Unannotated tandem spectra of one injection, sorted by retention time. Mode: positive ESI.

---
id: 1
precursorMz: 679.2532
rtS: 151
mass: [337.0478,337.1011,338.1099,365.1355,366.1392]
height: [4,47,13,100,34]

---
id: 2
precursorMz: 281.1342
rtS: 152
mass: [85.0915,97.0980,120.0799,121.1014,141.0520,170.9840,177.0524,201.1347,205.1332,209.1979,217.0997,220.1234,223.1139,260.0539,265.1490,265.2364,275.1050,279.2005]
height: [34,37,28,30,31,26,42,26,27,27,27,26,42,31,100,42,30,34]

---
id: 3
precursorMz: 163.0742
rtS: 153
mass: [105.0367,163.0732]
height: [30,100]

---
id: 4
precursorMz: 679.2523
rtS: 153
mass: [337.1029,338.1101,365.1381,366.1410,367.1520]
height: [51,7,100,23,6]

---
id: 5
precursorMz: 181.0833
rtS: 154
mass: [99.9423,131.9762,137.0679,147.0815,153.0731,159.9549,164.1407,165.0871,171.0512,181.0831]
height: [19,4,26,16,18,12,19,21,18,100]

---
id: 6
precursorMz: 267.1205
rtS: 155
mass: [149.0848,151.0850,157.0086,161.0707,169.0793,187.0783,203.0887,213.1076,223.0587,231.1631,232.1127,232.1479,234.9995,238.1481,249.1133,250.1411,265.1456,267.1182]
height: [19,17,24,20,18,36,18,15,15,15,19,20,12,15,64,29,13,100]

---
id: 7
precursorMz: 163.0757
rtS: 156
mass: [105.0302,105.1659,157.2994]
height: [100,13,8]

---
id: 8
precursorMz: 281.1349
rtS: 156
mass: [97.1034,123.0798,127.0696,143.0668,155.9844,171.1375,175.0365,183.1348,189.1383,206.0159,217.0790,253.0756,263.1292,264.0263,265.1393,265.2609,276.0887,281.1307]
height: [6,7,6,6,8,7,8,7,8,6,6,7,8,6,6,9,6,100]

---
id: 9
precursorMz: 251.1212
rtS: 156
mass: [91.0545,108.0919,122.0524,153.0380,153.0578,158.0908,176.0737,176.1039,191.1050,205.1227,214.1146,247.0777,249.1049,251.1243]
height: [11,11,20,15,13,13,8,11,26,11,10,15,9,100]

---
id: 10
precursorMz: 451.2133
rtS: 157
mass: [166.0223,181.0430,181.0803,194.0454,195.0506,195.0611,213.0836,233.0681,234.1000,241.0423,267.1630,288.0939,292.0352,295.0906,305.0853,347.1526,399.2134,409.0473]
height: [45,55,61,53,44,60,43,100,50,50,58,50,90,48,51,47,62,46]

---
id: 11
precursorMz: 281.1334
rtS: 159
mass: [100.0854,164.1424,171.0196,173.0431,192.0565,195.1109,197.0287,199.0976,223.0982,233.0277,234.9966,256.0698,263.0313,265.1410,265.2525,275.1313,279.1211,281.1372]
height: [19,11,16,10,10,17,11,12,9,10,19,11,11,13,13,9,19,100]

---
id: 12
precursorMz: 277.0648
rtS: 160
mass: [101.0222,137.0603,149.0267,163.0645,168.9931,182.0484,183.9987,184.1274,184.1478,195.0584,215.0553,225.1370,234.0965,241.0944,241.1506,249.1036,275.1625,277.0650]
height: [11,12,14,22,22,23,13,20,13,13,12,14,12,15,13,17,12,100]

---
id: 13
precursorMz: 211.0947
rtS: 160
mass: [99.0400,105.0327,113.0644,125.0881,141.0631,149.0575,150.0648,160.9851,167.0641,175.0928,181.0850,193.0574,211.0913]
height: [9,13,9,9,9,100,9,9,13,5,8,9,88]

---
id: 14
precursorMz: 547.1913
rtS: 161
mass: [133.9735,160.9915,163.0289,233.0833,247.9436,279.1158,337.0261,337.1067,338.0632,338.1054,339.0688,339.1199,353.1006,365.1365,373.1226,481.2421,487.1093,513.2463]
height: [5,4,5,21,5,6,8,100,13,28,6,8,6,9,5,6,5,5]

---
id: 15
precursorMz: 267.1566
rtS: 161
mass: [159.0778,187.0772,249.1098,250.1182,267.1555]
height: [4,7,82,13,100]

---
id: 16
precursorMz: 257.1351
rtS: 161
mass: [95.0890,156.1369,163.0871,175.0577,183.1124,187.0898,193.1286,197.0813,199.0956,211.0987,215.0322,228.0417,229.0579,231.2094,233.0679,241.1317,241.1522,257.1361]
height: [15,11,15,10,15,12,10,14,14,10,11,11,12,13,11,18,20,100]

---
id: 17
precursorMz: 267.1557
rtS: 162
mass: [159.0776,187.0790,189.0919,231.0963,249.1120,250.1161,267.1538]
height: [6,6,5,7,100,19,52]

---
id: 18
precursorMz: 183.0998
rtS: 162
mass: [97.9722,123.1199,141.9662,153.0589,154.0886,159.9489,167.1142,183.0986]
height: [7,8,8,8,6,8,6,100]

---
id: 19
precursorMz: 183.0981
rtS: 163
mass: [97.9660,138.0999,141.9522,155.0676,159.9649,171.0669,177.9577,183.1006]
height: [9,8,6,13,31,12,3,100]

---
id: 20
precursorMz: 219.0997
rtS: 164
mass: [105.0322,157.0658,158.0653,159.0994,160.0835,168.1296,172.0526,174.0652,174.0885,179.0032,189.0786,190.1012,191.0998]
height: [66,63,68,14,63,56,46,47,36,57,100,68,52]

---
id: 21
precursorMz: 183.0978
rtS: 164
mass: [95.0798,98.0616,111.0802,125.9570,141.9531,151.0318,159.9685,162.0033,166.0945,177.9823,183.0984]
height: [32,30,32,26,72,13,93,35,30,27,100]

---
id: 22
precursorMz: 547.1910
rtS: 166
mass: [181.0493,233.0791,283.2497,303.0943,307.1518,321.1259,323.1535,331.0357,336.9488,337.0241,337.1002,338.1044,365.1379,387.1183,479.1702,527.2237,545.2018,547.1851]
height: [4,30,5,4,6,4,5,4,4,5,100,29,5,4,4,4,9,10]

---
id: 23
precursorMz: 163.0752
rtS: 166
mass: [105.0334,163.0728]
height: [60,100]

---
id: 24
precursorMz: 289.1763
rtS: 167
mass: [84.0710,85.0399,93.0663,122.0144,123.0724,134.9853,137.0423,160.0799,175.8711,187.0396,218.9956,253.1086,255.1116,255.1389,261.0971,265.1316,270.1259,289.1742]
height: [20,28,11,24,17,20,19,17,28,25,25,28,15,19,12,15,28,100]

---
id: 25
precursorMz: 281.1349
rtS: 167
mass: [93.0699,111.0781,129.0996,157.1217,158.1071,165.0923,179.1085,218.0891,237.0014,247.0600,247.1357,247.2323,263.1061,263.2201,265.0643,265.1137,265.1406,281.1334]
height: [6,5,5,6,6,14,5,6,5,6,9,7,6,6,5,5,10,100]

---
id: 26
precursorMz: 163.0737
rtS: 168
mass: [105.0297,106.0260,127.0745,131.0456,144.0931,163.0725]
height: [21,10,12,21,9,100]

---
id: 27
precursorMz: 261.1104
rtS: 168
mass: [95.0596,97.1036,149.0867,151.0316,174.1220,207.0875,207.1488,209.1535,225.1414,226.0680,227.1626,232.0242,240.1885,243.1180,245.1421,245.1770,247.0988,261.1064]
height: [14,13,13,14,14,14,16,13,18,11,24,12,12,47,13,21,13,100]

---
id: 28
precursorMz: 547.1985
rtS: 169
mass: [233.0397,233.0794,267.1570,268.0800,337.1033,338.1091,339.1231,365.1372,517.1721,545.2093]
height: [5,14,5,5,100,27,4,6,5,4]

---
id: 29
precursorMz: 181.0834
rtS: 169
mass: [93.0693,97.0355,121.1048,136.0662,137.0625,139.0459,140.9414,141.0544,157.9768,159.9677,163.0774,163.1081,165.0827,165.1057,181.0819]
height: [17,12,11,5,4,20,12,10,14,19,11,10,11,9,100]

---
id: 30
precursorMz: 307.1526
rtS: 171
mass: [96.0916,139.0597,177.1153,181.0491,191.0582,237.1200,249.0717,255.0481,261.1069,262.0278,271.1898,287.0333,289.1810,290.1612,295.9636,299.0777,305.1756,307.1527]
height: [8,10,8,9,6,7,8,6,7,7,8,6,6,6,9,7,8,100]

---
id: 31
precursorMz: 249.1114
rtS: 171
mass: [137.0629,159.0668,159.0891,161.0843,162.0728,171.0261,171.0727,187.0800,189.0948,199.0824,203.0694,204.0758,207.1014,215.0127,217.0862,231.0799,232.1060,249.1092]
height: [2,2,2,3,2,2,3,3,3,3,4,4,2,3,3,2,2,100]

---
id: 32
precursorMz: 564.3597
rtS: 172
mass: [123.0849,133.0806,177.1167,249.0835,251.1016,283.1336,305.1436,321.1208,335.1887,337.1056,338.0916,339.1080,365.1319,547.2323,547.3413,548.1420,548.3425,564.3524]
height: [7,15,13,11,7,8,10,11,7,72,12,8,22,8,38,7,14,100]

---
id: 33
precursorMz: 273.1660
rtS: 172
mass: [101.0569,123.1192,133.0886,146.0965,162.9271,165.0885,167.0916,193.1062,195.0983,212.1364,235.0574,237.0711,239.1492,245.0780,246.0632,247.0625,256.1485,273.1661]
height: [11,12,10,16,6,9,10,13,10,13,3,10,10,12,7,8,8,100]

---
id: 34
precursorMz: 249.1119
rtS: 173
mass: [121.0875,145.1051,161.1048,171.0846,187.0720,188.9714,189.0855,192.0698,195.1519,197.0195,204.0802,213.1230,218.0846,219.0664,231.0977,233.1040,234.0833,249.1083]
height: [3,2,3,3,6,3,7,2,3,2,3,3,3,2,6,2,2,100]

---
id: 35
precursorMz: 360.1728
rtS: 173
mass: [105.0343,154.0851,162.9482,163.0750,167.0627,181.0553,181.0728,183.0659,189.0928,190.0948,242.2356,249.1109,251.0956,265.1984,302.1052,311.0912,312.1327,341.1776]
height: [35,16,23,100,24,18,19,16,48,27,16,17,17,16,17,16,16,16]

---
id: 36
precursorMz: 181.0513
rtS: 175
mass: [97.9717,101.0946,107.0723,145.1092,159.9681,162.0612,163.0866,163.1309]
height: [7,9,13,8,9,15,9,100]

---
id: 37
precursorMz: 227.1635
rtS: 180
mass: [95.0512,107.0896,109.1032,123.0802,123.1116,125.0918,127.1139,133.1020,135.0812,149.1200,153.0913,169.1250,190.1227,191.1278,204.9654,209.1253,209.1523,211.0982]
height: [17,15,21,24,16,44,24,15,17,16,18,16,19,21,15,18,100,19]

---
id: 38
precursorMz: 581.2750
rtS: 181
mass: [97.0282,265.1424,266.1358,267.1567,268.1572,337.0511,337.1048,338.1173,366.1345,411.0440,477.1157,578.2307,579.1863,579.2343]
height: [7,13,8,79,8,5,19,6,4,6,8,100,16,37]

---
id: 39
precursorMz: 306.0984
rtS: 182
mass: [82.0346,107.0654,173.0696,179.0634,179.0933,181.0926,198.1238,209.0295,210.1234,221.1224,233.0753,251.0892,251.1616,260.0750,277.1826,287.1933,289.1205,291.0646]
height: [100,60,58,65,69,55,74,60,73,55,61,60,77,65,53,55,53,77]

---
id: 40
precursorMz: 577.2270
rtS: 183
mass: [151.0357,193.0565,261.1093,263.1174,265.1414,267.1524,293.0713,307.1379,313.0908,315.1134,337.1033,338.0926,341.1209,365.1309,366.1054,366.1469,405.1980,575.2142]
height: [31,14,34,30,51,26,13,20,19,12,79,37,17,100,15,36,13,36]

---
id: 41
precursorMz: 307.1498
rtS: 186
mass: [105.0295,108.0152,118.0778,119.0835,166.0544,175.0696,189.1013,227.0121,228.0620,229.1083,229.1478,249.0750,264.0921,286.0720,289.1432,299.1054,305.1373,307.1522]
height: [3,3,5,4,3,4,4,4,3,3,5,4,3,3,4,3,23,100]

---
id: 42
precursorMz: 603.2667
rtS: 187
mass: [227.0561,245.0671,263.0779,281.0883,395.2014,415.1608,416.1648,433.1761]
height: [20,17,28,5,5,100,28,6]

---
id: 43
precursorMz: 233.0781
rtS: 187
mass: [139.1202,163.0732,186.0906,190.0608,193.1521,197.0083,199.1272,203.1301,205.0842,207.0372,215.0133,215.1178,216.0280,216.1300,230.8913,233.0786]
height: [4,3,4,3,1,1,5,5,4,2,7,3,3,2,3,100]

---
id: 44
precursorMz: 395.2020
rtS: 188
mass: [165.1307,168.0711,185.1122,196.1047,201.1416,209.0903,215.1013,255.9975,265.0820,321.1490,337.1060,347.1924,359.1704,393.0937,393.1451,393.1814,393.2259,395.1982]
height: [7,9,6,6,7,7,8,8,6,12,9,7,6,10,9,14,13,100]

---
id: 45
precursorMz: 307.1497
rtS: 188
mass: [103.8632,110.9086,135.1192,163.0617,164.0556,171.0916,181.0227,205.1132,209.0769,221.0691,247.1730,249.0595,263.0503,289.1343,305.0919,305.1351,305.2172,307.1518]
height: [2,2,3,5,3,2,3,4,2,3,2,2,2,5,5,8,2,100]

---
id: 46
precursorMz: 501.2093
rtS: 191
mass: [113.0671,151.1159,207.1184,229.0098,238.1655,269.1031,279.1723,290.0772,291.0407,291.1035,293.1359,337.1054,338.0934,350.1520,441.1761,463.1516,499.2087,501.2029]
height: [4,4,4,4,4,5,4,6,4,5,5,20,4,4,5,4,6,100]

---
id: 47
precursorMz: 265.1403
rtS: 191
mass: [104.9801,129.0599,151.0750,163.0732,165.0509,176.0782,177.0748,187.0787,189.0912,199.0857,209.1099,215.0155,230.1368,235.0987,249.0666,249.1220,249.1468,265.1394]
height: [12,11,12,15,16,15,10,11,11,11,15,12,12,16,10,27,52,100]

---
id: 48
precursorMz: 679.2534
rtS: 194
mass: [335.1822,337.1013,338.1024,365.1375,365.1937,366.1422]
height: [6,59,10,100,5,18]

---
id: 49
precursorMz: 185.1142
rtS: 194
mass: [99.0590,123.0700,127.0313,139.0800,142.0306,163.1229,166.1326,166.8049,181.1234,185.1146]
height: [11,9,10,12,9,19,13,13,10,100]

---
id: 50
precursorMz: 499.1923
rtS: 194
mass: [123.0491,126.0621,164.1047,177.0108,199.0589,210.0306,214.0945,271.0770,275.1778,291.1566,325.0818,337.1090,347.2135,389.1034,399.0827,496.3036,497.2749,499.1956]
height: [12,10,11,12,13,10,9,11,12,10,10,26,10,12,11,11,13,100]

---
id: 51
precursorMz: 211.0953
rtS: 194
mass: [99.0446,105.0357,118.0753,131.0893,148.0659,148.9879,149.0161,149.0378,149.0551,162.0044,177.0507,179.0491,193.1253,211.0927]
height: [14,38,11,12,12,15,10,20,80,13,11,13,30,100]

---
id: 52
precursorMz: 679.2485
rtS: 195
mass: [95.0470,201.1479,213.1136,221.1181,269.1480,337.1053,338.1054,339.1003,365.0785,365.1308,365.1921,366.0768,366.1349,367.1443,367.2118,403.1273,427.0802]
height: [4,4,4,7,4,57,13,6,15,100,5,5,39,6,7,4,4]

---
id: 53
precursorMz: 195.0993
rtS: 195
mass: [111.0530,122.0735,149.0849,167.1040,171.0385,177.0962,177.1545,179.0832,191.0137,195.0958]
height: [13,17,14,6,7,10,13,9,8,100]

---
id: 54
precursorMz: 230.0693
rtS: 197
mass: [105.0344,106.0373,145.0141,149.0605,150.0646,160.9855,163.0276,178.9976,197.0107,198.0119,207.0529,211.0988,212.0986,213.1015,215.0227,225.0658,230.0672]
height: [100,16,19,29,36,16,10,13,29,6,15,6,31,5,45,5,60]

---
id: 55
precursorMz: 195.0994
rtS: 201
mass: [105.0275,106.0384,159.0851,167.0833,174.0021,189.0369,195.0980]
height: [2,2,5,2,2,2,100]

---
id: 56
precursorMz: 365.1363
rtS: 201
mass: [151.1121,153.0393,168.0907,189.1276,195.0983,235.1238,251.0927,251.1269,271.0903,271.1363,293.1315,303.1204,309.1637,321.0248,363.1533,363.2133,363.2780,365.1355]
height: [2,2,2,2,2,2,2,6,2,2,3,2,4,2,3,2,3,100]

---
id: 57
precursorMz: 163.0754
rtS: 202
mass: [105.0372,163.0763]
height: [36,100]

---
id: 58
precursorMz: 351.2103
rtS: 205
mass: [130.0605,159.1111,206.0880,216.1360,233.1176,235.0816,246.1092,253.1231,286.2122,292.8998,293.1307,314.2045,332.2268,333.1976,347.1328,349.1655,349.1813,349.2061]
height: [31,34,39,30,30,55,29,40,42,45,56,73,74,100,35,41,47,59]

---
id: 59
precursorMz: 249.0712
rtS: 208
mass: [129.0510,135.1120,167.0690,172.1166,173.1312,188.0739,191.1403,213.1201,230.1484,231.0778,232.1145,235.0620,238.1012,249.0729]
height: [94,4,7,10,9,10,11,7,7,8,5,7,10,100]

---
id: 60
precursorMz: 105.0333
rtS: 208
mass: [105.0229,105.0359,105.0715,105.3537]
height: [81,100,32,4]

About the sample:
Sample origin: Homo sapiens
Acquired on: maXis
Preparation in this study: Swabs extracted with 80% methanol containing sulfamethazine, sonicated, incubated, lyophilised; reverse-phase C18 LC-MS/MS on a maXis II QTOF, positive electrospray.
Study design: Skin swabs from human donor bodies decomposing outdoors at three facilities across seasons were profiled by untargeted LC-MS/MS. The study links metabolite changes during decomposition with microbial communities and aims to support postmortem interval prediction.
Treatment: decomposition of donor body outdoors
Clinical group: deceased
Material: skin swab
Extract: 80% methanol
Method: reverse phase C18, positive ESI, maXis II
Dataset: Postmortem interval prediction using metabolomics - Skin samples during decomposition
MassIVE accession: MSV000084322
